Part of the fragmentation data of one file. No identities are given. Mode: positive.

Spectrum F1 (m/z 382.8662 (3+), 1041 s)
50-100%: m/z 164.9301	284.8890
20-50%: m/z 266.8784
5-20%: m/z 142.9481	244.8963	262.9073	364.8549
0-5%: m/z 346.8442	382.8651

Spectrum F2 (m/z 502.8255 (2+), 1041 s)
50-100%: m/z 284.8887	386.8372	404.8480
20-50%: m/z 88.1122	164.9299	368.8265
5-20%: m/z 266.8779	306.8698
0-5%: m/z 382.8659

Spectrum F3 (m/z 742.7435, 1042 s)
50-100%: m/z 510.7632	528.7786	546.7898
5-20%: m/z 64.8949	103.1095	125.9986	225.9930	408.8172	426.8282	570.9667
0-5%: m/z 65.0201

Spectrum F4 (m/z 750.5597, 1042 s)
50-100%: m/z 88.1122
0-5%: m/z 119.0900	229.8718	240.7744	369.6902	460.9288	519.7977	545.6866	649.4123	675.1465

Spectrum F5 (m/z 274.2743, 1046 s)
50-100%: m/z 274.2740
0-5%: m/z 196.9897

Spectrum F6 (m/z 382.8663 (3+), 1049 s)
50-100%: m/z 164.9302	284.8890
20-50%: m/z 266.8784
5-20%: m/z 142.9481	244.8963	262.9069	346.8440	364.8547
0-5%: m/z 382.8662

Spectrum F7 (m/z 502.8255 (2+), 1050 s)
50-100%: m/z 284.8889	386.8374	404.8481
20-50%: m/z 88.1122	164.9300	368.8258
5-20%: m/z 266.8778	306.8695
0-5%: m/z 264.2682	288.8598	382.8669

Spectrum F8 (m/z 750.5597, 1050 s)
50-100%: m/z 88.1122

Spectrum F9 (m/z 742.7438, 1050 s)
50-100%: m/z 528.7792	546.7861
20-50%: m/z 510.7681
5-20%: m/z 59.0494	71.0216	117.9668	283.9820	380.0798	406.1292	408.8227	426.8289	703.2366

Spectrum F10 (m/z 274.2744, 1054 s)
50-100%: m/z 274.2741
0-5%: m/z 256.2638

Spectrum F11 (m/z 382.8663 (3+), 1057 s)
50-100%: m/z 164.9301	284.8890
20-50%: m/z 266.8783
5-20%: m/z 142.9483	244.8963	262.9068
0-5%: m/z 346.8447	364.8546	382.8665

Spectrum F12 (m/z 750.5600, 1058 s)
50-100%: m/z 88.1122
0-5%: m/z 689.4606

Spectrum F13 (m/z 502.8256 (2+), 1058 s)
50-100%: m/z 284.8890	386.8373	404.8478
20-50%: m/z 88.1122	164.9300	368.8263
5-20%: m/z 266.8782	306.8705
0-5%: m/z 264.2676	382.8648

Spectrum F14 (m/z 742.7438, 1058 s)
50-100%: m/z 528.7789	546.7887
20-50%: m/z 510.7694
5-20%: m/z 73.9637	82.8915	339.8217	373.9431	375.4396	394.7690	448.8124	657.8702

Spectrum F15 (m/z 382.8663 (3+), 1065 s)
50-100%: m/z 164.9301	284.8889
20-50%: m/z 266.8784
5-20%: m/z 142.9482	244.8966	262.9070	364.8555
0-5%: m/z 346.8452	382.8661

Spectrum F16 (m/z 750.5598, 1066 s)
50-100%: m/z 88.1122
0-5%: m/z 63.0129	67.8897	266.2746	292.7922	384.2149	627.6303

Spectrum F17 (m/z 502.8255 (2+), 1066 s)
50-100%: m/z 284.8891	386.8372	404.8482
20-50%: m/z 88.1123	164.9297	368.8267
5-20%: m/z 91.3750	266.8778	306.8710
0-5%: m/z 262.9076	264.2692	284.9188	364.8567	382.8652

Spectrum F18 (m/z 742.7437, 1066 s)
50-100%: m/z 528.7777	546.7873
20-50%: m/z 510.7672
5-20%: m/z 59.0495	343.8734	352.7625	426.8310
0-5%: m/z 138.8774	196.9085	315.3661

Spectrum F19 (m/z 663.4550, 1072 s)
50-100%: m/z 495.2657	551.3287
20-50%: m/z 607.3875
5-20%: m/z 59.0495	121.9743	152.1382	165.9949	208.8083	225.1959	241.8592	414.1597	439.2026	663.4562

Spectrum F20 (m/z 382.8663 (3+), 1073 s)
50-100%: m/z 164.9301	284.8889
20-50%: m/z 266.8783
5-20%: m/z 142.9481	244.8965	262.9070	364.8550
0-5%: m/z 346.8443	382.8658

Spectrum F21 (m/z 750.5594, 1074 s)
50-100%: m/z 88.1121
0-5%: m/z 59.0493	177.0241	357.9774	374.7233	471.1605	576.3150	646.5503

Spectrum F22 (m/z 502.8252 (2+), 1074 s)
50-100%: m/z 284.8890	386.8374	404.8478
20-50%: m/z 88.1122	164.9300	368.8261
5-20%: m/z 266.8783	306.8715
0-5%: m/z 264.2692	266.8525	382.8629	404.9024

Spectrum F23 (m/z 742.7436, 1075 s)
50-100%: m/z 510.7674	528.7764	546.7896
5-20%: m/z 408.8217	426.8302	448.8077
0-5%: m/z 215.9379	468.0438	543.9621

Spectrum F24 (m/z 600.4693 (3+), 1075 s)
50-100%: m/z 404.8476	415.2544
20-50%: m/z 133.0860	177.1124	386.8358
5-20%: m/z 284.8887	600.4728
0-5%: m/z 124.2131	148.9024	221.1381	222.8313	252.4060	266.8776	367.8435	371.2296	373.6316	404.8959	550.2940	583.4442	893.5497	1001.9075

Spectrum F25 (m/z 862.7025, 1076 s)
50-100%: m/z 568.7717
20-50%: m/z 338.9022	550.7587	629.2199	630.7203	666.7451

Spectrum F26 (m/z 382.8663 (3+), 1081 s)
50-100%: m/z 164.9301	284.8889
20-50%: m/z 266.8781
5-20%: m/z 142.9481	244.8963	262.9067
0-5%: m/z 346.8456	364.8544	382.8656

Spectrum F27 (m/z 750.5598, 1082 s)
50-100%: m/z 88.1122
0-5%: m/z 59.0255	59.0498	74.0551	99.0125	157.0761	386.4093	539.3458

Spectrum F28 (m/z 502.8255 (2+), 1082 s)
50-100%: m/z 284.8890	386.8372	404.8480
20-50%: m/z 88.1122	164.9298	368.8268
5-20%: m/z 266.8790	306.8706
0-5%: m/z 91.3678	262.9070	264.2693	288.8618

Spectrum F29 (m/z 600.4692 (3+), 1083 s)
50-100%: m/z 404.8479
20-50%: m/z 386.8378	415.2533
5-20%: m/z 133.0864	177.1118	284.8895
0-5%: m/z 164.9303	502.8246	600.4720	674.4451	712.3643	1066.1893

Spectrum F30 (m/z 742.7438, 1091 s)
50-100%: m/z 528.7778	546.7877
20-50%: m/z 142.9478	510.7702
5-20%: m/z 408.8180	426.8296	448.8119
0-5%: m/z 88.9595	96.9458	99.1109	139.0143	177.0983

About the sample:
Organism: Homo sapiens
Instrument: Thermo Q Exactive Orbitrap
Sample: strain: LNCaP AI; extract: butanol-methanol (1:1); method: positive polarity, reversed-phase C18; material: LNCaP AI cells; chromatography: Reversed phase; Acquity CSH C18 (100 x 2.1mm, 1.7um)
Study: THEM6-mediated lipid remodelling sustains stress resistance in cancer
